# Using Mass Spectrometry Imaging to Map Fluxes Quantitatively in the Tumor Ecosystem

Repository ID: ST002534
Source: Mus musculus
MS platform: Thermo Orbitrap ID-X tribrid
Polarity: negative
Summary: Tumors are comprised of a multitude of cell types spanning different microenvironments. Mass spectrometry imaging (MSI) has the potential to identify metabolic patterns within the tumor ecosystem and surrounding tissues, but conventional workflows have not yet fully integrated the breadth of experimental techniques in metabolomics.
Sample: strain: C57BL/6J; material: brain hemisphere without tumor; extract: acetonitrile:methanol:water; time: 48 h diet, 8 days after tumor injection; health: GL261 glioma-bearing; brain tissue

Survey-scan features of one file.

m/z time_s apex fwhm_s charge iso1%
152.994 242 2.0e3 22 - -
152.996 244 2.7e4 24 1 7
718.357 244 7.0e3 24 - -
134.047 244 6.0e3 53 - -
350.109 244 2.8e3 15 - -
400.262 244 2.7e3 26 - -
625.041 244 2.7e3 28 - -
624.790 244 2.7e3 20 2 117
718.385 244 2.4e3 19 - -
631.797 244 2.4e3 11 - -
160.125 244 2.3e3 11 - -
719.030 244 2.2e3 11 - -
204.115 244 2.1e3 15 - -
210.983 246 1.6e4 11 - -
139.043 246 1.1e4 9 - -
132.900 246 8.4e3 9 - -
173.496 246 7.2e3 9 - -
272.083 246 6.6e3 13 - -
208.983 246 3.1e3 16 - -
73.029 246 2.3e3 17 - -
160.098 246 1.9e3 17 - -
134.074 246 1.8e3 13 - -
177.040 246 1.8e3 15 - -
156.006 247 1.9e4 17 - -
98.967 247 1.2e4 5 - -
125.900 247 1.0e4 22 - -
87.009 247 7.9e3 32 - -
149.045 247 7.0e3 11 - -
137.892 247 6.9e3 24 - -
102.020 247 5.5e3 9 - -
94.983 247 4.8e3 16 - -
98.025 247 4.1e3 20 - -
621.294 247 3.9e3 16 2 58
93.019 247 3.4e3 9 - -
819.385 247 3.2e3 18 3 173
632.048 247 2.7e3 20 - -
138.020 247 2.4e3 52 - -
105.044 247 2.2e3 28 - -
717.375 247 2.1e3 18 - -
79.030 247 1.7e3 30 - -
